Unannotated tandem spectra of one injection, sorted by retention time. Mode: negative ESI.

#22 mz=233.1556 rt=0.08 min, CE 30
"233.1550","100"
"186.9470","2"
"164.9578","1"
"164.9454","1"
"116.9220","1"
"96.9706","3"
"83.0507","2"

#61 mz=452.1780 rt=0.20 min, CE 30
"366.2837","6"
"301.8252","5"
"280.0103","5"
"274.8224","5"
"232.9822","4"
"210.9994","5"
"157.1048","4"
"90.8989","4"
"77.9610","4"
"72.0158","4"
"61.9882","100"

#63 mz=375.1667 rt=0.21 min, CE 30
"352.3093","44"
"329.1617","66"
"293.1872","55"
"184.9294","42"
"132.0437","46"
"112.9867","60"
"87.0095","83"
"61.9882","100"

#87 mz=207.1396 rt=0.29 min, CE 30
"207.1396","100"
"186.9994","1"
"166.9934","2"
"163.0048","2"
"162.9838","44"
"160.9482","6"
"160.9411","3"
"139.0025","2"
"119.9398","1"
"118.9942","7"
"103.9212","6"
"100.8769","1"
"87.9260","1"
"67.9726","1"
"61.9883","8"

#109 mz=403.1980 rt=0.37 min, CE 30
"403.1969","17"
"238.9950","14"
"148.8320","13"
"145.0512","11"
"115.0742","13"
"112.9866","26"
"99.0462","14"
"87.0094","100"
"67.0133","12"
"61.9882","24"

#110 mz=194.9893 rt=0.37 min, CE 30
"194.9899","2"
"130.9936","100"
"126.9803","4"
"96.9707","4"
"92.9297","5"
"69.0540","4"

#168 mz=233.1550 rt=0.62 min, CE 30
"233.1550","100"
"186.9473","1"
"164.9579","2"
"164.9453","1"
"116.9217","1"
"96.9706","4"
"83.0507","2"
"70.0121","1"

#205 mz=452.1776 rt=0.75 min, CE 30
"432.8721","5"
"419.1202","7"
"387.8514","6"
"373.0564","5"
"219.0175","5"
"173.9086","5"
"112.9867","8"
"93.8608","5"
"69.0817","40"
"69.0112","4"
"67.0052","5"
"61.9882","100"

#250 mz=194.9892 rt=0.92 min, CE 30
"194.9896","3"
"151.0774","2"
"130.9935","100"
"126.9803","2"
"96.9706","3"
"92.9298","5"

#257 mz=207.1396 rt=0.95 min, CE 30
"207.1395","100"
"186.9993","2"
"181.0101","1"
"166.9936","2"
"163.0777","1"
"163.0048","2"
"162.9838","40"
"160.9481","6"
"160.9413","2"
"143.0136","1"
"141.9502","1"
"139.0021","2"
"123.9474","1"
"121.0304","1"
"118.9940","11"
"103.9212","5"
"92.9966","1"
"87.9259","1"
"87.0094","1"
"61.9882","2"

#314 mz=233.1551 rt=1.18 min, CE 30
"233.1550","100"
"186.9469","1"
"164.9577","1"
"96.9706","4"
"83.0508","2"

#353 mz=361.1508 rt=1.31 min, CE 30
"356.7170","18"
"303.9069","19"
"275.2094","19"
"185.0317","23"
"154.0927","21"
"112.9866","31"
"99.0462","38"
"89.0252","23"
"87.0094","100"
"65.0187","18"
"63.0070","20"
"61.9883","37"
"61.9811","17"

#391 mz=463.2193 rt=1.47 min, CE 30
"348.9466","19"
"273.1357","25"
"267.0956","17"
"185.0812","18"
"143.9382","19"
"87.0095","26"
"69.0551","95"
"69.0531","61"
"61.9882","100"
"59.9661","20"

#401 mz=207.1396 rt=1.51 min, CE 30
"207.1396","100"
"186.9996","3"
"166.9932","1"
"163.9871","1"
"162.9839","47"
"160.9477","6"
"160.9416","1"
"139.0022","4"
"118.9941","12"
"103.9214","4"
"92.9966","1"
"78.9594","1"
"61.9882","4"

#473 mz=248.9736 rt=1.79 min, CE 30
"248.9735","47"
"154.9747","12"
"112.9867","100"

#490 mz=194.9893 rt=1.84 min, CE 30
"180.0435","2"
"165.0565","11"
"150.0331","5"
"135.0323","18"
"130.9936","100"
"128.0363","8"
"127.0412","4"
"112.9868","3"
"83.0507","4"
"78.9595","11"

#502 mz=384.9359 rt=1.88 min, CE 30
"180.9739","5"
"112.9867","100"

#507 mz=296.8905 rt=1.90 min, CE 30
"134.0483","3"
"112.9867","3"
"102.9579","57"
"92.9289","100"

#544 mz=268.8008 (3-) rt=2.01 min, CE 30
"233.0836","6"
"225.1609","4"
"225.1500","18"
"223.1348","3"
"211.1343","9"
"210.8426","5"
"207.1396","6"
"201.1138","8"
"195.1395","3"
"152.8846","28"
"150.8874","20"
"143.0723","5"
"129.0567","18"
"112.9867","6"
"94.9260","62"
"92.9289","100"
"89.0251","8"
"72.9933","53"
"69.9223","4"
"61.9882","16"
"59.0136","6"
"57.0344","3"

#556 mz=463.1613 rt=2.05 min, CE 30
"443.4041","3"
"420.3094","3"
"310.8672","3"
"300.0409","3"
"162.8399","6"
"160.8436","10"
"158.9058","3"
"135.0463","100"
"112.9868","6"
"94.9260","4"
"92.9289","6"
"87.0094","3"
"68.9958","3"
"61.9882","19"

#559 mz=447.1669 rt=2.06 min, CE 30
"414.4002","11"
"391.2901","11"
"292.7427","10"
"241.8844","15"
"205.0528","10"
"164.8368","15"
"162.8400","50"
"160.8429","34"
"135.0463","100"
"127.1535","10"
"112.9866","25"
"99.0461","12"
"94.9259","21"
"92.9289","19"
"89.0470","11"
"82.0476","10"
"79.0160","9"
"70.0096","11"
"61.9882","50"
"59.0136","10"

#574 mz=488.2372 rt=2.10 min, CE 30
"400.0899","9"
"396.0955","7"
"213.1070","8"
"164.8368","33"
"162.8746","8"
"162.8399","15"
"160.8426","15"
"148.8739","7"
"122.9350","8"
"115.0776","7"
"112.9867","100"
"92.9289","12"
"80.9287","7"
"68.9957","41"
"61.9882","18"

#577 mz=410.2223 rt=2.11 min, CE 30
"382.0551","10"
"368.1824","11"
"294.3600","10"
"230.0778","10"
"162.8402","17"
"160.8428","100"
"124.0982","9"
"112.9865","16"
"92.9290","19"
"61.9882","23"
"52.8999","10"

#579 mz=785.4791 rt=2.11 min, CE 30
"700.2162","86"
"691.4825","82"
"516.0389","100"
"410.8298","74"
"387.9958","80"
"358.8163","73"
"292.1733","68"
"214.1432","83"
"92.9289","71"
"77.8817","64"
"74.0400","76"

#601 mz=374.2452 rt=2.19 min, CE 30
"374.2451","100"
"329.0467","1"
"309.0408","1"

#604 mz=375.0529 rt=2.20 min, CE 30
"329.0470","100"
"309.0408","57"
"231.0131","31"
"175.0216","50"
"155.0155","41"
"102.9579","16"
"96.9935","27"

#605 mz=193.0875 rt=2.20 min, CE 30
"193.0876","100"
"158.8475","17"
"149.0615","1"
"132.9915","1"
"128.9979","1"
"90.9343","5"
"61.9881","1"

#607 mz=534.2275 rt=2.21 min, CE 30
"498.3095","9"
"438.8012","9"
"252.8869","9"
"162.8401","12"
"160.8424","11"
"155.9423","10"
"124.0742","9"
"115.9214","11"
"88.0736","9"
"79.9103","9"
"68.9034","100"
"56.9054","8"

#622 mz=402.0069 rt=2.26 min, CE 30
"344.8859","16"
"311.0491","15"
"234.2094","18"
"189.0671","17"
"160.8430","18"
"112.9866","62"
"83.8853","15"
"61.9882","100"

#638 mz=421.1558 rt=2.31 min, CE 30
"375.2486","93"
"374.2451","100"
"360.1362","6"
"317.1705","8"
"216.9441","6"
"181.0726","6"
"112.9869","8"
"105.0446","6"
"87.0092","8"
"80.9533","6"
"68.9203","12"
"68.9183","57"
"61.9882","21"
"51.0243","5"

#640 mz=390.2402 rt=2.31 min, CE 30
"390.2401","100"
"97.2619","2"
"68.9756","3"
"61.9882","2"

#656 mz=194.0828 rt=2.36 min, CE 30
"194.0828","100"
"130.9935","21"
"92.9298","1"
"70.0879","1"

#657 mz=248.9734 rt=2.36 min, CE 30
"248.9733","100"
"205.1601","1"
"180.9228","1"
"112.9867","15"

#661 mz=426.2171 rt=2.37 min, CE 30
"405.1693","8"
"394.6789","8"
"391.2440","12"
"390.2405","100"
"372.0275","7"
"71.0735","7"
"61.9882","32"
"61.0144","8"
"55.8941","7"

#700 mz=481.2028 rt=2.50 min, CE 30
"481.2021","100"
"431.6677","1"
"381.8594","1"
"279.1049","1"
"248.8001","1"
"245.7276","1"
"227.1084","1"
"211.0768","1"
"191.1650","1"
"61.9882","3"
"56.9906","1"

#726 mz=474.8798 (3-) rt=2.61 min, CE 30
"1029.2227","87"
"894.3121","100"
"721.3866","71"
"699.2103","92"
"691.0510","86"
"654.5859","73"
"404.8019","74"
"319.7051","84"
"309.8241","72"
"307.1978","75"
"303.1258","91"
"285.2611","79"
"260.9952","83"
"259.1652","88"
"179.6243","70"
"175.5104","82"
"153.5698","76"
"143.7569","81"
"141.8449","70"
"113.7478","71"
"112.9865","68"
"101.8342","73"

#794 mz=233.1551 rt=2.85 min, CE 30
"233.1550","100"
"186.9475","1"
"164.9580","1"
"164.9454","1"
"117.9297","1"
"116.9220","1"
"115.9218","1"
"100.9270","1"
"96.9706","3"
"83.0507","2"
"68.9778","1"

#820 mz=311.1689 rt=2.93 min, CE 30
"311.1689","100"
"293.2121","1"
"267.2330","1"
"174.9568","13"
"146.9619","2"
"70.0069","1"
"70.0053","1"
"61.9882","1"

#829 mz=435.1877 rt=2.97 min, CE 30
"301.0703","19"
"281.0623","20"
"240.0551","19"
"112.9868","24"
"68.0538","19"
"61.9882","100"
"61.0647","19"
"56.0563","18"
"55.0339","17"
"54.9084","21"

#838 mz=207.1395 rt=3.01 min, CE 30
"207.1395","100"
"201.1627","1"
"187.0003","2"
"179.0720","1"
"166.9930","1"
"163.0772","1"
"163.0409","1"
"163.0046","6"
"162.9837","37"
"160.9479","4"
"160.9413","2"
"142.9935","1"
"139.0022","4"
"123.9474","1"
"118.9940","10"
"103.9212","4"
"87.9260","1"
"67.9239","1"
"61.9882","4"

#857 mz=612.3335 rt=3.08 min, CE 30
"531.7392","24"
"498.5500","26"
"453.1412","29"
"391.2136","24"
"382.8151","26"
"337.8496","24"
"327.2332","100"
"305.2356","24"
"284.8217","23"
"283.2432","29"
"246.0943","22"
"240.1381","21"
"113.9442","20"
"84.9379","22"
"75.9782","22"
"61.9882","37"
"55.9169","21"

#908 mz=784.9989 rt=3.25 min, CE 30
"497.3604","12"
"444.9986","12"
"391.2899","12"
"339.3044","11"
"280.2925","9"
"259.2237","10"
"205.9122","10"
"184.1614","10"
"124.8286","11"
"69.0988","100"
"61.9882","15"

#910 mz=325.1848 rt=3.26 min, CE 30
"325.1846","100"
"314.1047","1"
"281.2488","1"
"281.2125","1"
"264.9910","1"
"258.0390","1"
"183.0120","1"
"145.9429","1"
"112.9866","1"
"87.0093","1"
"59.0136","1"

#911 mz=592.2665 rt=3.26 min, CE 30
"575.5294","73"
"522.0330","71"
"327.2336","100"
"283.2431","98"
"248.2850","62"
"246.8535","54"
"194.0746","69"
"128.1144","59"
"96.0526","63"
"77.8994","61"
"63.9113","61"
"55.0202","64"
"53.9573","78"
"52.9270","65"

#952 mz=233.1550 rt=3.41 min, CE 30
"233.1550","100"
"186.9473","1"
"112.9868","1"
"96.9706","2"
"83.0507","2"

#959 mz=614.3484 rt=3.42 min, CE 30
"505.3441","12"
"490.7914","12"
"388.0748","12"
"329.2490","100"
"312.3026","11"
"68.9935","11"

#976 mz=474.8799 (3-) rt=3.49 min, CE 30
"1146.6508","21"
"1117.9916","22"
"966.7245","21"
"941.7764","26"
"897.0272","21"
"850.3092","26"
"573.3488","21"
"563.2477","21"
"188.0043","18"
"151.9221","21"
"137.2947","20"
"131.3414","25"
"130.9513","22"
"112.9867","100"
"109.1417","22"

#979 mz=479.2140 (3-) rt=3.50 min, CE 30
"1435.6932","31"
"878.3044","27"
"757.8852","32"
"474.9956","26"
"328.2366","29"
"279.0253","25"
"262.7554","23"
"254.2211","100"
"253.2173","41"
"225.2370","23"
"200.8214","25"
"179.5259","27"
"163.1391","22"
"154.0267","20"
"131.3121","23"
"130.0554","23"

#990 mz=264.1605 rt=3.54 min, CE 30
"264.1605","100"
"197.0330","1"
"164.0358","1"
"112.9867","4"
"61.9882","3"

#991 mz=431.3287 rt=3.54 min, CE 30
"431.3284","100"
"314.3090","1"
"291.3277","1"
"168.1794","1"
"145.0992","63"
"113.0620","2"
"112.9864","2"
"87.0093","5"
"61.9883","2"
"57.0343","2"
"54.0826","1"

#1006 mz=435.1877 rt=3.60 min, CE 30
"280.9991","11"
"203.0884","12"
"195.1527","12"
"149.1253","14"
"113.0620","19"
"99.0461","16"
"97.0670","17"
"92.0027","11"
"89.0869","12"
"87.0094","81"
"61.9882","100"

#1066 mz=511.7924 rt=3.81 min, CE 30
"510.2471","11"
"467.6898","12"
"460.2788","12"
"338.2730","11"
"267.2285","12"
"205.9320","11"
"203.0559","9"
"190.9289","18"
"68.9531","82"
"68.9511","32"
"61.9882","100"

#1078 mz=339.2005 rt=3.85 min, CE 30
"339.2002","100"
"318.8974","1"
"298.9943","1"
"263.7285","1"
"233.1309","1"
"214.9949","1"
"186.8832","1"
"183.0124","1"
"147.1910","1"
"139.9341","1"
"90.9338","1"
"61.9882","3"
"57.0343","1"

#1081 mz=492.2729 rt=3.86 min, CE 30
"492.2730","7"
"464.1562","2"
"268.2361","2"
"267.2329","100"
"224.0335","7"
"152.9967","21"
"69.0985","3"
"69.0965","11"
"61.9883","12"

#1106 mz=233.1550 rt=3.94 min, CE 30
"233.1550","100"
"186.9471","1"
"112.9866","1"
"96.9706","3"
"83.0506","2"

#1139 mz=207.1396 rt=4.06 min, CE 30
"207.1395","100"
"186.9996","4"
"166.9937","1"
"163.0050","5"
"162.9837","42"
"161.0463","1"
"160.9484","4"
"160.9411","1"
"143.0132","1"
"142.9935","1"
"123.9478","1"
"118.9939","10"
"103.9213","4"
"92.9965","1"
"61.9882","5"

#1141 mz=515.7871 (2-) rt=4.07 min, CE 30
"917.8484","18"
"546.6135","18"
"496.3163","17"
"478.9516","18"
"410.2108","16"
"387.8822","17"
"355.1721","17"
"154.1427","17"
"149.8955","15"
"125.5381","15"
"125.3872","21"
"112.9867","33"
"99.2238","15"
"97.2609","100"
"84.0180","15"
"83.6542","17"
"79.0206","16"

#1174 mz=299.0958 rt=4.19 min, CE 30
"299.0958","60"
"287.0961","7"
"255.1061","4"
"187.9426","4"
"117.9296","3"
"116.9296","100"
"115.9217","29"
"99.9268","55"
"87.0093","8"
"69.0761","7"
"59.0137","2"
"57.0342","4"

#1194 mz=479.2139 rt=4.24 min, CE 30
"396.7783","11"
"268.2999","10"
"268.2362","16"
"267.2329","11"
"255.2332","64"
"248.1540","8"
"145.0513","10"
"132.0928","9"
"130.8451","9"
"110.0100","10"
"77.9818","8"
"69.0281","20"
"69.0261","70"
"61.9883","100"
"57.0343","8"
"53.9986","9"

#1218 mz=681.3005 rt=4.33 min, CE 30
"654.3691","14"
"653.3036","16"
"572.3765","12"
"495.7866","11"
"304.7076","10"
"285.1271","13"
"205.2094","11"
"172.8932","12"
"78.9594","13"
"69.0279","25"
"69.0260","100"

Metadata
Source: Homo sapiens
Instrument: Thermo Q Exactive Orbitrap
Material: pancreatic cancer cells
Extract: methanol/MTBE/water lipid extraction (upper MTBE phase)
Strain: MiaPaCa-2
Run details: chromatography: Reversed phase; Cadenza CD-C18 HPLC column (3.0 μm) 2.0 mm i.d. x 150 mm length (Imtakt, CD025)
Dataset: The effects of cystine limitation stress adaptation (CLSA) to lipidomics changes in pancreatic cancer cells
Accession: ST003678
